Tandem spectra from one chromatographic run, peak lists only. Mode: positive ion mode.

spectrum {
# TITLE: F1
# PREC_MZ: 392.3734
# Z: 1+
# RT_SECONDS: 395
#m/z	相対強度 [%]
224.8759	14
80.9479	8
74.0970	100
57.0704	13
}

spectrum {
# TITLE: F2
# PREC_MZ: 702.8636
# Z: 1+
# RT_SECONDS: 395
#m/z	相対強度 [%]
362.9250	7
303.3443	7
248.8701	5
226.9511	100
221.2343	6
160.1541	5
158.9641	52
90.9770	68
83.9374	5
}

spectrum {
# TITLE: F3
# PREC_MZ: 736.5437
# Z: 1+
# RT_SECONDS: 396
#m/z	相対強度 [%]
551.3232	6
495.2634	12
439.2013	5
383.1364	6
364.6913	4
303.3421	4
74.0969	100
71.0943	3
57.0705	11
}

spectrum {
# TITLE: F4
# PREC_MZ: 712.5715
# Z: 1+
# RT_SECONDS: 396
#m/z	相対強度 [%]
372.0891	6
343.4150	6
303.3485	6
286.0715	6
220.2036	39
172.1877	7
159.1061	5
118.0501	100
74.0970	8
72.0449	36
62.0606	11
}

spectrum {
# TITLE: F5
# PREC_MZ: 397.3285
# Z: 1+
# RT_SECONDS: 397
#m/z	相対強度 [%]
397.3280	100
303.3236	8
281.3029	11
232.7939	5
71.0859	6
}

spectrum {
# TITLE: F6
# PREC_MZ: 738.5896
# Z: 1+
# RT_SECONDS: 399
#m/z	相対強度 [%]
339.2886	4
245.0944	7
224.8763	7
219.1739	11
177.1268	6
163.1114	5
118.0500	100
95.0858	4
83.0862	4
74.0971	15
72.0450	36
69.0706	3
62.0607	10
57.0706	5
}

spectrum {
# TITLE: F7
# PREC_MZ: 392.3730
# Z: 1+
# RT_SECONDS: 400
#m/z	相対強度 [%]
224.8697	11
195.1053	5
129.9881	9
80.9483	14
74.0970	100
57.0706	14
}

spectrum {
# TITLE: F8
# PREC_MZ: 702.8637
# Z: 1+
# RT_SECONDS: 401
#m/z	相対強度 [%]
319.3812	5
241.2849	5
226.9512	100
224.8740	9
158.9639	64
156.9366	5
90.9769	64
89.0601	11
59.0497	7
}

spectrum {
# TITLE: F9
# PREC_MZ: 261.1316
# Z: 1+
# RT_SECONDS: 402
#m/z	相対強度 [%]
261.1301	100
236.2466	4
218.1566	31
218.1293	15
180.9205	4
136.0756	7
135.0030	9
}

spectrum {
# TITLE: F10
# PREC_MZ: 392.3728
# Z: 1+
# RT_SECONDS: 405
#m/z	相対強度 [%]
303.3168	9
285.1843	5
129.9875	9
91.9620	6
80.9483	13
74.0969	100
70.0075	5
57.0705	10
}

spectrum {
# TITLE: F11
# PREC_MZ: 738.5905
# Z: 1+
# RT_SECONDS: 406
#m/z	相対強度 [%]
308.2950	3
262.9031	3
245.0927	4
221.0985	15
219.1747	13
177.1276	4
163.1113	5
118.0499	100
83.0860	4
81.0703	3
74.0971	16
72.0449	32
62.0607	6
57.0705	3
}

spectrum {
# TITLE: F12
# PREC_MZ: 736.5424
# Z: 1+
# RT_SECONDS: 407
#m/z	相対強度 [%]
607.3869	6
495.2628	12
439.2021	4
383.1399	3
327.0796	4
303.3218	6
226.9521	3
193.0354	3
81.8871	3
74.0970	100
57.0704	13
}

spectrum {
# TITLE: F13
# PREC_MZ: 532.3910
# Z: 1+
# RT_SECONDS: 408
#m/z	相対強度 [%]
303.3174	2
158.9622	1
90.0740	2
74.0969	100
57.0705	10
}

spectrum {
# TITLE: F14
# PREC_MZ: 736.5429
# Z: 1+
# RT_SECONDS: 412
#m/z	相対強度 [%]
607.3848	3
551.3303	6
510.3313	3
495.2631	11
439.1990	5
405.6818	2
383.1415	5
327.0781	5
303.3257	6
242.8512	2
74.0969	100
57.0706	13
}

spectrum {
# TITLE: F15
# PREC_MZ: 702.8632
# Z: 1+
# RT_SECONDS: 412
#m/z	相対強度 [%]
676.0379	5
362.9248	9
226.9513	100
158.9639	57
90.9771	69
89.0601	5
}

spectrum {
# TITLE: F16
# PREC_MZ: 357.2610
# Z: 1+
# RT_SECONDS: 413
#m/z	相対強度 [%]
357.2606	100
270.2607	3
152.9492	3
150.0964	3
120.8899	3
71.0859	4
}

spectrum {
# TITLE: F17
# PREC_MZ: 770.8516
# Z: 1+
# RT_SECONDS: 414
#m/z	相対強度 [%]
632.5258	5
507.0505	5
506.3309	5
362.9249	9
226.9514	100
224.8671	14
180.9228	4
158.9639	57
104.1072	21
90.9771	57
69.0631	5
58.9090	5
}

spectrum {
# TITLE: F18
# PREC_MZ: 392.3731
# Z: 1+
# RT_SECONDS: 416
#m/z	相対強度 [%]
303.3218	11
177.9248	6
129.9874	8
83.9289	5
80.9482	14
78.0063	6
74.0969	100
62.9822	9
57.0704	12
}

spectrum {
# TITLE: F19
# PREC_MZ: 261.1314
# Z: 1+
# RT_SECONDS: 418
#m/z	相対強度 [%]
261.1303	100
224.8726	14
136.0755	11
135.0029	6
132.1255	5
70.0655	5
}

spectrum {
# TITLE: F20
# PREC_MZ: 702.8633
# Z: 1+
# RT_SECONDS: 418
#m/z	相対強度 [%]
556.4401	4
362.9258	5
356.9678	5
303.3373	8
226.9514	100
191.7838	4
158.9639	65
123.1062	3
110.0968	4
90.9770	83
75.0541	3
}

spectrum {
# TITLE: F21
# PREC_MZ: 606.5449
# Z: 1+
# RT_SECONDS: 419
#m/z	相対強度 [%]
339.0192	5
284.3149	6
224.8747	15
216.9224	7
206.8250	5
80.9480	11
74.0970	100
57.0707	22
}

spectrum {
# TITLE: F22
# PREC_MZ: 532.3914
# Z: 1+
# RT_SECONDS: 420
#m/z	相対強度 [%]
532.3842	10
325.6796	3
74.0969	100
57.0706	11
}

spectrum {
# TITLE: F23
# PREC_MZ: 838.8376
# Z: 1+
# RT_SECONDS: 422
#m/z	相対強度 [%]
430.9131	6
362.9239	14
226.9515	100
224.8816	9
224.8583	7
158.9639	39
128.0670	5
90.9771	46
74.0966	11
68.0596	5
}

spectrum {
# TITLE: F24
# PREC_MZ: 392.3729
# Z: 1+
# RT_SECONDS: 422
#m/z	相対強度 [%]
380.3038	7
308.3118	6
303.3341	8
224.2240	6
219.7966	20
219.7690	28
169.9707	7
129.9872	9
82.9453	8
80.9482	12
74.0969	100
57.0705	8
}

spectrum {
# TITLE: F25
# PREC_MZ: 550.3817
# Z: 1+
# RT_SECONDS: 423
#m/z	相対強度 [%]
298.3488	5
220.2125	6
220.1867	20
74.0969	100
69.0890	4
57.0705	12
}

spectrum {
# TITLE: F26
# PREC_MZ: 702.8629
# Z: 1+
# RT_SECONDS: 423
#m/z	相対強度 [%]
362.9258	4
303.3368	6
226.9511	100
158.9639	63
90.9770	61
}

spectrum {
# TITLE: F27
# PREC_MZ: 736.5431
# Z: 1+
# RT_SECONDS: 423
#m/z	相対強度 [%]
607.3901	3
584.2585	2
551.3247	5
544.6828	2
495.2625	10
439.2007	6
383.1414	3
303.3463	3
274.3349	2
74.0969	100
57.0706	16
}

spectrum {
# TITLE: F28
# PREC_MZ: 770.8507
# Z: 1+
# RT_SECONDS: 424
#m/z	相対強度 [%]
362.9230	13
226.9512	100
221.1947	20
158.9638	56
105.1107	5
104.1075	27
90.9770	65
74.0966	4
}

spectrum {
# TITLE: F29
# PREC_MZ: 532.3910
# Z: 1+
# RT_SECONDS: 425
#m/z	相対強度 [%]
532.3849	15
356.2758	4
135.0023	4
83.9124	4
77.8828	4
74.0970	100
57.0704	13
}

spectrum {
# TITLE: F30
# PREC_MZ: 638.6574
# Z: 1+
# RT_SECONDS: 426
#m/z	相対強度 [%]
453.3393	6
327.3367	20
310.3103	100
309.3251	21
299.3054	23
283.2616	9
282.2788	88
281.2950	23
224.8690	19
211.9380	6
210.1851	9
93.9725	5
74.0970	33
}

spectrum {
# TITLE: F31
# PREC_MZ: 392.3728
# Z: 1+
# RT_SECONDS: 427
#m/z	相対強度 [%]
357.0905	6
303.3196	6
129.9876	8
80.9485	10
74.0970	100
}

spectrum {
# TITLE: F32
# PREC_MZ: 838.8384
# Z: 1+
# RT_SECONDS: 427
#m/z	相対強度 [%]
813.2469	4
720.6192	6
576.3956	5
472.9803	4
362.9247	12
303.3511	9
303.3109	10
226.9512	100
223.0452	5
158.9637	41
111.1264	4
105.0851	5
90.9770	39
74.0968	16
}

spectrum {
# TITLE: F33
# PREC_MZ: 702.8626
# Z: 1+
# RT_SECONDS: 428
#m/z	相対強度 [%]
625.1085	3
373.2911	3
370.6595	3
362.9256	5
303.3276	5
226.9513	100
217.9841	28
217.9574	12
158.9641	54
90.9770	61
89.0600	3
84.0978	3
69.0442	3
}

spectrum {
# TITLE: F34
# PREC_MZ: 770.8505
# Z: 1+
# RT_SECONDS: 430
#m/z	相対強度 [%]
744.3773	4
744.0732	4
717.1998	4
362.9254	10
277.8991	4
226.9511	100
158.9640	64
132.1023	4
105.1106	8
104.1073	17
90.9770	60
76.0835	4
74.0970	6
56.9626	4
}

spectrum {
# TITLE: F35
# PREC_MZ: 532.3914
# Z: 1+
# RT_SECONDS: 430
#m/z	相対強度 [%]
532.3853	8
236.9090	4
218.9817	20
218.9543	14
90.9770	5
74.0970	100
57.0705	8
}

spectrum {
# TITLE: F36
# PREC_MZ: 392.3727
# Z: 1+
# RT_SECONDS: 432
#m/z	相対強度 [%]
345.8550	6
320.6832	6
222.1066	30
176.0637	6
129.9875	12
80.9485	10
74.0969	100
}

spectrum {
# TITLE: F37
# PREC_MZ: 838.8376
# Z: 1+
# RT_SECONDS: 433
#m/z	相対強度 [%]
362.9254	14
321.3451	4
226.9512	100
225.1992	3
224.8602	5
158.9637	43
147.0022	4
97.9247	3
90.9769	40
74.0968	13
59.8892	4
}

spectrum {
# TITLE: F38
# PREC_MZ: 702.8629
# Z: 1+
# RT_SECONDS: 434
#m/z	相対強度 [%]
487.2529	3
362.9259	4
303.3213	6
258.9350	3
226.9512	100
158.9641	68
90.9770	74
89.0598	3
}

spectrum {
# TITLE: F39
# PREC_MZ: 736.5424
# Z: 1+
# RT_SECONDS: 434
#m/z	相対強度 [%]
709.3516	3
573.3650	2
551.3242	5
529.8353	2
495.2649	11
439.2011	6
407.1496	2
383.1401	4
327.0752	3
303.3264	6
101.1215	2
74.0970	100
73.0549	2
57.0705	14
}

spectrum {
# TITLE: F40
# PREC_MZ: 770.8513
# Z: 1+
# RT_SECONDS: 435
#m/z	相対強度 [%]
681.7781	5
362.9248	6
303.3260	8
226.9512	100
226.9261	6
217.9805	24
217.9534	15
158.9638	53
122.9231	3
105.1106	4
104.1074	17
90.9770	48
74.0971	4
73.9777	3
}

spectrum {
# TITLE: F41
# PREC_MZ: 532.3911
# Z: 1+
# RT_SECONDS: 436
#m/z	相対強度 [%]
532.3895	14
233.2674	6
218.9828	16
218.9556	25
91.9566	4
83.9828	4
74.0970	100
57.0705	13
}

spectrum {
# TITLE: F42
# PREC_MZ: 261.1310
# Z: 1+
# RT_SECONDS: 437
#m/z	相対強度 [%]
261.1308	100
224.8828	11
224.8583	9
136.0758	5
135.0026	13
70.0653	6
}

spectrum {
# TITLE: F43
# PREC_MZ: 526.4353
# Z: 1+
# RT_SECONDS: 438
#m/z	相対強度 [%]
396.6501	4
303.3384	8
303.3056	6
188.8494	5
177.1125	6
133.0860	26
89.0602	53
74.0970	100
57.0705	12
}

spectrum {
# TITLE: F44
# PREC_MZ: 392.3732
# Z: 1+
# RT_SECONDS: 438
#m/z	相対強度 [%]
303.3137	11
288.9484	7
224.7978	7
217.9775	25
217.9504	57
129.9877	13
74.0970	100
63.9621	6
62.9821	8
57.0705	13
56.9898	6
55.9023	6
}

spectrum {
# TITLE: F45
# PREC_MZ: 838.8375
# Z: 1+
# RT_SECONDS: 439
#m/z	相対強度 [%]
654.5872	4
522.2767	4
430.9143	6
372.9396	5
362.9263	15
303.3373	5
294.9392	5
226.9512	100
180.8222	4
158.9637	46
90.9770	44
74.0969	12
}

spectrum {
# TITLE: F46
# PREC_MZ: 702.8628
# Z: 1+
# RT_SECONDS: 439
#m/z	相対強度 [%]
362.9252	5
354.0629	3
303.3226	6
294.9392	4
259.8215	3
226.9720	2
226.9512	100
226.9262	6
158.9641	61
90.9770	80
89.0600	3
}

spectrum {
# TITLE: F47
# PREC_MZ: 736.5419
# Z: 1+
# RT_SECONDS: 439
#m/z	相対強度 [%]
607.3905	3
551.3245	6
495.2690	11
439.2024	6
383.1396	5
303.3450	2
300.2219	3
281.0137	2
135.0034	3
130.8354	2
78.0327	2
74.0969	100
57.0705	14
}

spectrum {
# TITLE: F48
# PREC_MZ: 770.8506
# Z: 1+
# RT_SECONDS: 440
#m/z	相対強度 [%]
560.5714	4
362.9247	9
303.3340	10
226.9512	100
175.0279	3
158.9640	58
132.1017	4
104.1072	18
90.9770	64
}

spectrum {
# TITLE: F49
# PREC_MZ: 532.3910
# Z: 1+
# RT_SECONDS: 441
#m/z	相対強度 [%]
532.3895	8
224.8756	13
104.0814	4
80.9775	4
74.0969	100
57.0705	10
50.9908	5
}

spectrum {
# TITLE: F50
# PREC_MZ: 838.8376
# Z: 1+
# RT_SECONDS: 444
#m/z	相対強度 [%]
430.9145	7
362.9260	18
303.3305	6
300.2538	3
294.9391	5
226.9516	100
208.8403	4
158.9640	51
90.9771	46
74.0971	13
61.0919	3
}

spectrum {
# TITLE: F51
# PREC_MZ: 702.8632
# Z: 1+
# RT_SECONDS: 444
#m/z	相対強度 [%]
458.0609	2
449.4146	2
387.9054	3
362.9268	6
303.3181	7
226.9730	1
226.9514	100
158.9639	66
90.9770	71
89.0602	4
74.0971	2
72.0340	2
}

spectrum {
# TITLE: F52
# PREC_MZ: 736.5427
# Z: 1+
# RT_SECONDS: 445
#m/z	相対強度 [%]
551.3286	4
495.2656	10
439.2047	5
327.0765	3
303.3360	3
135.0031	3
90.9776	2
74.0970	100
57.0706	14
}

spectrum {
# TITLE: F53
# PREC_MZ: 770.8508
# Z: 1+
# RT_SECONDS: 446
#m/z	相対強度 [%]
749.7960	3
362.9248	7
352.0916	3
303.3250	8
236.0691	3
226.9513	100
158.9640	54
153.0610	3
132.1024	3
111.8654	2
104.1074	16
90.9771	62
74.0969	3
}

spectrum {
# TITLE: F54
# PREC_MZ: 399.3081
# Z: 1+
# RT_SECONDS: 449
#m/z	相対強度 [%]
399.3093	100
303.3432	13
303.3078	11
265.9154	6
218.8316	7
86.9797	5
}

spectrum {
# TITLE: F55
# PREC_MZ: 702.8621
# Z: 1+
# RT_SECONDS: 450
#m/z	相対強度 [%]
494.7999	2
362.9249	5
238.2267	2
226.9513	100
220.1957	15
220.1702	5
220.0115	2
158.9641	65
107.9283	2
90.9770	79
89.0601	4
63.0837	2
}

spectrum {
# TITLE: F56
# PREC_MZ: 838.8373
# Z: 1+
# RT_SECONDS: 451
#m/z	相対強度 [%]
718.1885	3
693.5703	3
362.9278	15
303.3382	5
294.9380	5
234.8449	3
226.9511	100
225.1964	3
158.9640	51
90.9770	46
70.0520	3
}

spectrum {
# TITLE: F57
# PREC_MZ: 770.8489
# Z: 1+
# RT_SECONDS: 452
#m/z	相対強度 [%]
362.9236	10
303.3276	5
294.9397	4
226.9513	100
217.9342	16
217.9073	16
158.9639	56
148.0834	2
104.1070	10
90.9770	58
}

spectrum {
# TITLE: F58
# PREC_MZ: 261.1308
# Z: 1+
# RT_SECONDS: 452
#m/z	相対強度 [%]
261.1306	100
224.8737	13
136.0754	5
135.0030	10
}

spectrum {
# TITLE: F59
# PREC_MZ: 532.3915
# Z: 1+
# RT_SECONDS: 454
#m/z	相対強度 [%]
532.3864	10
303.3368	13
143.0162	35
115.0211	10
105.0007	12
89.0058	17
74.0970	100
73.0290	10
57.0704	17
55.0185	33
}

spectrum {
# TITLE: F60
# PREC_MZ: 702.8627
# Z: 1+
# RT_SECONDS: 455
#m/z	相対強度 [%]
653.4036	2
362.9247	4
294.9395	4
226.9512	100
220.2003	7
220.1741	7
158.9639	62
90.9770	67
66.0585	2
}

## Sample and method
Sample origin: Escherichia coli
Acquired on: Q Exactive HF
Study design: Bacillus subtilis and Escherichia coli cultures were exposed to a pool of four xenobiotics (sulfamethoxazole, sulfadimethoxine, cyproconazole, asulam) to look for biotransformation products. Samples were taken over a time course, with a control run at each time point.
Preparation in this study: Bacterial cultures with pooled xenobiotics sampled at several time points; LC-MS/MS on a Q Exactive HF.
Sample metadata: method: Q Exactive HF; time: time point 0
Dataset: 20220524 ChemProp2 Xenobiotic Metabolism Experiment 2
